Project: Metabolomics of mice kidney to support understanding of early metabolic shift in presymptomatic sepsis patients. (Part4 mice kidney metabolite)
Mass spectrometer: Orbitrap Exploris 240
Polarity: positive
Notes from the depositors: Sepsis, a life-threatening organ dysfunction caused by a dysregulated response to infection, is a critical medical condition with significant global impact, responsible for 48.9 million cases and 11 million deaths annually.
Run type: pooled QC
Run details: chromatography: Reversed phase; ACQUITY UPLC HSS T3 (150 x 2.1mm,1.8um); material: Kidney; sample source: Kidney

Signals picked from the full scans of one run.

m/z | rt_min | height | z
765.401 | 6.71 | 2.8e5 | -
73.065 | 6.71 | 2.7e5 | -
185.117 | 6.71 | 2.4e5 | -
520.332 | 6.72 | 2.0e6 | -
559.344 | 6.72 | 1.2e6 | 2
269.147 | 6.72 | 1.2e6 | -
297.142 | 6.72 | 1.0e6 | -
591.810 | 6.72 | 8.5e5 | -
723.604 | 6.72 | 7.1e5 | -
723.806 | 6.72 | 5.9e5 | -
541.296 | 6.72 | 5.9e5 | 2
275.113 | 6.72 | 5.4e5 | -
723.404 | 6.72 | 5.3e5 | -
417.234 | 6.72 | 4.4e5 | -
378.232 | 6.72 | 4.4e5 | -
904.253 | 6.72 | 4.3e5 | -
515.320 | 6.72 | 3.7e5 | -
719.437 | 6.72 | 3.3e5 | -
799.431 | 6.72 | 2.8e5 | -
394.197 | 6.72 | 2.7e5 | -
520.351 | 6.74 | 1.6e6 | -
679.757 | 6.74 | 1.3e6 | 3
730.399 | 6.74 | 8.9e5 | -
510.070 | 6.74 | 8.0e5 | 2
510.320 | 6.74 | 7.9e5 | -
713.423 | 6.74 | 7.4e5 | 1
357.215 | 6.74 | 7.1e5 | 2
548.305 | 6.74 | 6.9e5 | 2
730.733 | 6.74 | 5.1e5 | -
186.149 | 6.74 | 4.9e5 | -
549.083 | 6.74 | 4.3e5 | -
226.144 | 6.74 | 4.1e5 | -
633.369 | 6.74 | 3.9e5 | -
784.219 | 6.74 | 3.8e5 | -
524.830 | 6.74 | 3.5e5 | 2
378.203 | 6.74 | 3.0e5 | -
833.464 | 6.74 | 2.8e5 | -
594.700 | 6.74 | 2.7e5 | -
774.795 | 6.74 | 2.5e5 | -
684.402 | 6.74 | 2.5e5 | -
261.145 | 6.75 | 1.1e6 | -
494.779 | 6.75 | 1.1e6 | -
309.181 | 6.75 | 9.4e5 | 1
807.917 | 6.75 | 7.5e5 | 2
403.251 | 6.75 | 7.1e5 | -
808.168 | 6.75 | 6.0e5 | -
285.124 | 6.75 | 5.4e5 | -
593.667 | 6.75 | 4.8e5 | -
646.738 | 6.75 | 4.6e5 | -
731.441 | 6.75 | 4.6e5 | 3
654.834 | 6.75 | 4.5e5 | -
206.154 | 6.75 | 3.7e5 | -
622.054 | 6.75 | 3.2e5 | -
548.833 | 6.75 | 3.1e5 | 2
697.722 | 6.75 | 2.9e5 | -
104.053 | 6.75 | 2.6e5 | -
399.260 | 6.75 | 2.6e5 | -
273.121 | 6.76 | 1.2e6 | -
600.315 | 6.76 | 1.2e6 | -
180.102 | 6.76 | 1.2e6 | -
380.218 | 6.76 | 9.0e5 | -
499.804 | 6.76 | 5.7e5 | 2
642.351 | 6.76 | 5.4e5 | 2
402.200 | 6.76 | 5.3e5 | -
436.254 | 6.76 | 4.9e5 | -
340.260 | 6.76 | 4.2e5 | -
662.884 | 6.76 | 3.9e5 | 2
405.215 | 6.76 | 3.1e5 | -
588.996 | 6.77 | 7.1e5 | 3
578.852 | 6.77 | 6.8e5 | 2
799.761 | 6.77 | 5.3e5 | -
597.837 | 6.77 | 5.2e5 | 2
193.143 | 6.77 | 4.5e5 | -
617.306 | 6.77 | 3.9e5 | -
822.439 | 6.77 | 3.7e5 | -
310.150 | 6.77 | 2.8e5 | -
166.086 | 6.77 | 2.8e5 | -
577.342 | 6.77 | 2.6e5 | -
708.051 | 6.77 | 2.5e5 | -
564.360 | 6.78 | 1.5e6 | -
538.249 | 6.78 | 1.2e6 | -
472.783 | 6.78 | 1.1e6 | -
516.267 | 6.78 | 9.3e5 | 1
421.245 | 6.78 | 5.5e5 | -
384.190 | 6.78 | 5.3e5 | -
303.132 | 6.78 | 5.3e5 | -
488.254 | 6.78 | 5.0e5 | -
604.846 | 6.78 | 4.9e5 | -
800.430 | 6.78 | 4.3e5 | -
190.086 | 6.78 | 3.5e5 | -
233.102 | 6.78 | 3.5e5 | -
315.105 | 6.78 | 2.9e5 | -
746.391 | 6.78 | 2.8e5 | -
689.370 | 6.78 | 2.6e5 | -
530.330 | 6.79 | 2.0e6 | 1
694.914 | 6.79 | 1.3e6 | -
812.950 | 6.79 | 1.1e6 | 2
695.165 | 6.79 | 1.0e6 | -
764.411 | 6.79 | 9.6e5 | 2
813.201 | 6.79 | 8.4e5 | -
650.562 | 6.79 | 7.5e5 | -
650.762 | 6.79 | 7.2e5 | -
694.664 | 6.79 | 7.1e5 | -
558.658 | 6.79 | 7.0e5 | 3
437.240 | 6.79 | 6.6e5 | -
626.285 | 6.79 | 5.8e5 | 2
812.700 | 6.79 | 5.0e5 | 1
459.222 | 6.79 | 3.8e5 | -
346.324 | 6.79 | 3.4e5 | -
796.432 | 6.79 | 3.0e5 | -
684.432 | 6.79 | 2.7e5 | -
662.366 | 6.79 | 2.5e5 | -
542.786 | 6.80 | 1.9e6 | 2
423.258 | 6.80 | 1.7e6 | 1
572.814 | 6.80 | 1.3e6 | 2
544.790 | 6.80 | 1.1e6 | 2
306.145 | 6.80 | 7.6e5 | -
316.187 | 6.80 | 7.4e5 | -
394.234 | 6.80 | 5.8e5 | -
762.781 | 6.80 | 4.6e5 | 3
714.732 | 6.80 | 2.9e5 | 3
589.823 | 6.80 | 2.5e5 | 2
694.390 | 6.80 | 2.4e5 | -
472.765 | 6.81 | 2.0e6 | 2
594.317 | 6.81 | 9.8e5 | 2
213.160 | 6.81 | 9.3e5 | -
199.144 | 6.81 | 7.2e5 | -
340.163 | 6.81 | 6.7e5 | -
316.212 | 6.81 | 6.6e5 | -
299.140 | 6.81 | 6.5e5 | -
485.255 | 6.81 | 5.5e5 | -
800.929 | 6.81 | 4.6e5 | 2
203.139 | 6.81 | 3.2e5 | -
164.074 | 6.81 | 3.0e5 | -
783.761 | 6.81 | 2.7e5 | 3
839.474 | 6.82 | 8.5e5 | 2
493.303 | 6.82 | 7.9e5 | -
681.705 | 6.82 | 3.8e5 | -
712.717 | 6.82 | 2.7e5 | 3
820.104 | 6.82 | 2.7e5 | -
504.283 | 6.82 | 2.5e5 | -
518.282 | 6.82 | 2.5e5 | -
249.127 | 6.83 | 1.7e6 | -
608.384 | 6.83 | 1.2e6 | -
316.223 | 6.83 | 8.9e5 | -
580.497 | 6.83 | 6.8e5 | -
673.590 | 6.83 | 6.7e5 | -
338.205 | 6.83 | 5.4e5 | -
573.815 | 6.83 | 5.2e5 | 2
673.393 | 6.83 | 3.4e5 | -
423.230 | 6.83 | 3.3e5 | -
210.110 | 6.85 | 2.0e6 | -
696.997 | 6.85 | 1.8e6 | -
572.341 | 6.85 | 1.5e6 | -
696.396 | 6.85 | 1.4e6 | -
870.493 | 6.85 | 1.4e6 | -
580.664 | 6.85 | 1.4e6 | 3
580.832 | 6.85 | 1.2e6 | -
557.334 | 6.85 | 1.1e6 | 1
697.198 | 6.85 | 1.1e6 | -
733.712 | 6.85 | 1.1e6 | 3
644.687 | 6.85 | 9.9e5 | 3
433.248 | 6.85 | 9.3e5 | -
870.242 | 6.85 | 8.9e5 | 2
906.013 | 6.85 | 6.8e5 | -
188.128 | 6.85 | 6.7e5 | -
673.791 | 6.85 | 5.0e5 | -
772.384 | 6.85 | 4.8e5 | 2
498.832 | 6.85 | 4.6e5 | 2
653.967 | 6.85 | 4.5e5 | -
718.897 | 6.85 | 4.4e5 | 2
719.148 | 6.85 | 4.2e5 | -
455.230 | 6.85 | 4.0e5 | -
579.316 | 6.85 | 3.4e5 | -
756.150 | 6.85 | 3.4e5 | -
545.331 | 6.85 | 3.1e5 | -
755.899 | 6.85 | 3.0e5 | -
317.126 | 6.85 | 2.8e5 | -
153.091 | 6.85 | 2.8e5 | -
628.347 | 6.85 | 2.8e5 | -
125.096 | 6.85 | 2.7e5 | -
763.082 | 6.85 | 2.4e5 | -
707.381 | 6.85 | 2.4e5 | -
387.260 | 6.86 | 1.7e6 | -
290.150 | 6.86 | 1.4e6 | -
816.705 | 6.86 | 1.0e6 | -
707.090 | 6.86 | 9.7e5 | 3
668.113 | 6.86 | 9.0e5 | -
816.955 | 6.86 | 7.6e5 | -
653.765 | 6.86 | 7.1e5 | -
409.242 | 6.86 | 6.5e5 | -
653.565 | 6.86 | 5.8e5 | -
417.271 | 6.86 | 5.8e5 | -
832.713 | 6.86 | 5.5e5 | 2
302.208 | 6.86 | 5.5e5 | -
430.266 | 6.86 | 5.1e5 | -
403.255 | 6.86 | 5.1e5 | -
425.237 | 6.86 | 4.8e5 | -
817.206 | 6.86 | 4.3e5 | -
855.095 | 6.86 | 4.2e5 | -
817.460 | 6.86 | 3.7e5 | -
544.974 | 6.86 | 2.9e5 | -
172.133 | 6.87 | 1.7e6 | -
683.379 | 6.87 | 1.6e6 | 2
372.190 | 6.87 | 1.3e6 | 1
342.239 | 6.87 | 1.0e6 | -
155.107 | 6.87 | 8.7e5 | -
807.179 | 6.87 | 8.5e5 | -
668.364 | 6.87 | 8.3e5 | -
874.224 | 6.87 | 8.2e5 | -
812.082 | 6.87 | 7.2e5 | 3
523.349 | 6.87 | 7.1e5 | -
406.755 | 6.87 | 6.8e5 | -
656.691 | 6.87 | 6.3e5 | 3
653.364 | 6.87 | 6.0e5 | -
699.581 | 6.87 | 5.8e5 | -
588.333 | 6.87 | 5.5e5 | -
870.956 | 6.87 | 4.7e5 | -
890.815 | 6.87 | 4.6e5 | -
699.982 | 6.87 | 4.0e5 | -
816.203 | 6.87 | 3.9e5 | -
699.380 | 6.87 | 3.6e5 | -
173.117 | 6.87 | 3.3e5 | -
261.160 | 6.87 | 3.0e5 | -
590.357 | 6.87 | 2.6e5 | -
479.774 | 6.88 | 1.8e6 | 2
86.096 | 6.88 | 1.4e6 | -
132.102 | 6.88 | 1.3e6 | -
773.405 | 6.88 | 8.7e5 | 3
806.928 | 6.88 | 8.7e5 | 2
226.141 | 6.88 | 7.5e5 | -
645.744 | 6.88 | 6.8e5 | -
585.385 | 6.88 | 6.7e5 | -
413.276 | 6.88 | 6.2e5 | -
652.413 | 6.88 | 6.1e5 | -
873.974 | 6.88 | 5.7e5 | 2
806.676 | 6.88 | 5.2e5 | -
738.383 | 6.88 | 4.8e5 | 3
645.944 | 6.88 | 4.4e5 | -
757.884 | 6.88 | 4.1e5 | -
721.389 | 6.88 | 4.1e5 | -
109.101 | 6.88 | 3.8e5 | -
165.091 | 6.88 | 3.7e5 | -
892.467 | 6.88 | 3.5e5 | 1
645.543 | 6.88 | 3.3e5 | -
643.102 | 6.88 | 3.1e5 | -
431.250 | 6.88 | 3.1e5 | -
961.178 | 6.88 | 3.1e5 | -
833.121 | 6.88 | 2.5e5 | -
166.086 | 6.88 | 2.4e5 | -
695.370 | 6.89 | 1.7e6 | 3
571.319 | 6.89 | 1.6e6 | 2
761.089 | 6.89 | 1.5e6 | 3
571.068 | 6.89 | 1.2e6 | 2
732.937 | 6.89 | 9.4e5 | -
373.245 | 6.89 | 7.6e5 | -
387.297 | 6.89 | 6.2e5 | -
732.686 | 6.89 | 6.0e5 | 2
582.995 | 6.89 | 5.1e5 | -
847.441 | 6.89 | 4.3e5 | 2
754.377 | 6.89 | 4.0e5 | 2
364.223 | 6.89 | 3.6e5 | -
838.465 | 6.89 | 3.5e5 | -
763.441 | 6.89 | 3.5e5 | -
720.723 | 6.89 | 2.8e5 | -
267.132 | 6.90 | 1.7e6 | -
389.219 | 6.90 | 1.5e6 | -
200.128 | 6.90 | 1.3e6 | -
216.123 | 6.90 | 8.6e5 | -
411.201 | 6.90 | 8.6e5 | -
596.797 | 6.90 | 6.9e5 | -
359.229 | 6.90 | 6.4e5 | -
847.693 | 6.90 | 6.4e5 | 2
332.218 | 6.90 | 4.8e5 | -
678.557 | 6.90 | 4.6e5 | -
646.144 | 6.90 | 3.4e5 | -
95.085 | 6.90 | 3.3e5 | -
878.981 | 6.90 | 3.3e5 | -
795.441 | 6.90 | 2.8e5 | -
678.156 | 6.90 | 2.7e5 | -
703.586 | 6.90 | 2.6e5 | -
703.388 | 6.90 | 2.5e5 | -
381.210 | 6.90 | 2.5e5 | -
581.325 | 6.91 | 1.1e6 | 2
331.163 | 6.91 | 1.1e6 | -
456.282 | 6.91 | 9.7e5 | -
631.003 | 6.91 | 7.9e5 | 3
756.399 | 6.91 | 7.3e5 | 2
678.984 | 6.91 | 5.9e5 | -
415.304 | 6.91 | 5.8e5 | -
679.183 | 6.91 | 5.3e5 | -
357.236 | 6.91 | 3.8e5 | -
837.432 | 6.91 | 2.7e5 | -
185.165 | 6.91 | 2.6e5 | -
848.475 | 6.91 | 2.6e5 | -
794.768 | 6.91 | 2.5e5 | -
602.304 | 6.92 | 2.1e6 | 2
785.088 | 6.92 | 1.6e6 | 3
530.355 | 6.92 | 1.5e6 | -
652.828 | 6.92 | 1.3e6 | 2
636.312 | 6.92 | 9.3e5 | -
72.081 | 6.92 | 6.3e5 | -
783.966 | 6.92 | 6.1e5 | -
696.436 | 6.92 | 5.5e5 | -
678.357 | 6.92 | 4.8e5 | -
283.142 | 6.92 | 4.7e5 | -
753.908 | 6.92 | 3.5e5 | 2
624.552 | 6.92 | 3.5e5 | -
472.256 | 6.92 | 3.4e5 | -
374.229 | 6.92 | 2.7e5 | -
686.722 | 6.93 | 1.5e6 | 3
650.349 | 6.93 | 1.5e6 | -
628.367 | 6.93 | 1.4e6 | -
619.328 | 6.93 | 1.3e6 | 2
619.577 | 6.93 | 1.1e6 | -
717.149 | 6.93 | 7.3e5 | -
764.399 | 6.93 | 6.6e5 | 1
407.229 | 6.93 | 6.0e5 | -
340.163 | 6.93 | 5.9e5 | -
439.253 | 6.93 | 5.8e5 | -
825.430 | 6.93 | 5.6e5 | 3
578.376 | 6.93 | 5.6e5 | -
656.354 | 6.93 | 5.4e5 | -
856.838 | 6.93 | 4.5e5 | -
831.794 | 6.93 | 4.3e5 | -
826.436 | 6.93 | 3.9e5 | -
731.724 | 6.93 | 3.2e5 | 3
731.583 | 6.93 | 3.1e5 | -
753.658 | 6.93 | 2.9e5 | 2
934.258 | 6.93 | 2.9e5 | -
435.260 | 6.95 | 1.3e6 | 1
276.180 | 6.95 | 1.1e6 | -
537.293 | 6.95 | 9.7e5 | 2
702.388 | 6.95 | 8.3e5 | -
572.330 | 6.95 | 8.1e5 | 2
639.364 | 6.95 | 7.6e5 | 3
684.890 | 6.95 | 7.4e5 | -
613.742 | 6.95 | 6.3e5 | -
379.249 | 6.95 | 6.2e5 | -
877.730 | 6.95 | 6.2e5 | 2
877.980 | 6.95 | 6.2e5 | -
747.809 | 6.95 | 5.4e5 | -
702.786 | 6.95 | 4.9e5 | -
842.630 | 6.95 | 4.9e5 | -
702.187 | 6.95 | 4.6e5 | -
685.138 | 6.95 | 4.5e5 | -
498.804 | 6.95 | 4.4e5 | 2
767.177 | 6.95 | 4.4e5 | -
766.928 | 6.95 | 4.3e5 | 2
842.832 | 6.95 | 4.0e5 | -
360.213 | 6.95 | 4.0e5 | -
717.399 | 6.95 | 3.7e5 | -
684.639 | 6.95 | 3.1e5 | -
877.480 | 6.95 | 3.1e5 | -
741.409 | 6.95 | 3.0e5 | -
747.407 | 6.95 | 2.5e5 | -
829.896 | 6.96 | 6.9e5 | 2
702.586 | 6.96 | 6.4e5 | -
673.849 | 6.96 | 5.9e5 | -
735.160 | 6.96 | 4.8e5 | -
294.179 | 6.96 | 4.6e5 | -
734.910 | 6.96 | 4.4e5 | -
227.175 | 6.96 | 4.2e5 | -
457.242 | 6.96 | 4.0e5 | -
723.408 | 6.96 | 3.3e5 | -
760.154 | 6.96 | 2.6e5 | -
794.379 | 6.97 | 1.1e6 | 2
451.255 | 6.97 | 8.1e5 | -
544.346 | 6.97 | 7.7e5 | -
473.238 | 6.97 | 6.2e5 | -
934.759 | 6.97 | 4.8e5 | -
728.780 | 6.97 | 4.4e5 | -
759.401 | 6.97 | 3.5e5 | 2
558.323 | 6.97 | 3.1e5 | -
437.241 | 6.98 | 1.1e6 | -
459.222 | 6.98 | 1.0e6 | -
301.153 | 6.98 | 1.0e6 | -
401.262 | 6.98 | 7.1e5 | -
719.427 | 6.98 | 5.9e5 | 2
391.177 | 6.98 | 5.7e5 | -
933.406 | 6.98 | 5.2e5 | -
589.983 | 6.98 | 3.5e5 | 3
933.640 | 6.98 | 3.4e5 | -
408.250 | 6.98 | 3.1e5 | -
933.228 | 6.98 | 2.8e5 | -
529.922 | 6.98 | 2.8e5 | 3
500.262 | 6.98 | 2.4e5 | -
738.878 | 6.98 | 2.4e5 | -
368.216 | 6.98 | 2.4e5 | -
311.143 | 6.99 | 9.9e5 | -
569.378 | 6.99 | 7.3e5 | -
763.712 | 6.99 | 6.7e5 | -
763.096 | 6.99 | 5.3e5 | -
346.234 | 6.99 | 5.1e5 | -
610.939 | 6.99 | 4.8e5 | -
933.286 | 6.99 | 4.0e5 | -
611.139 | 6.99 | 4.0e5 | -
763.672 | 6.99 | 4.0e5 | 2
869.477 | 6.99 | 3.4e5 | -
826.935 | 7.00 | 2.1e6 | -
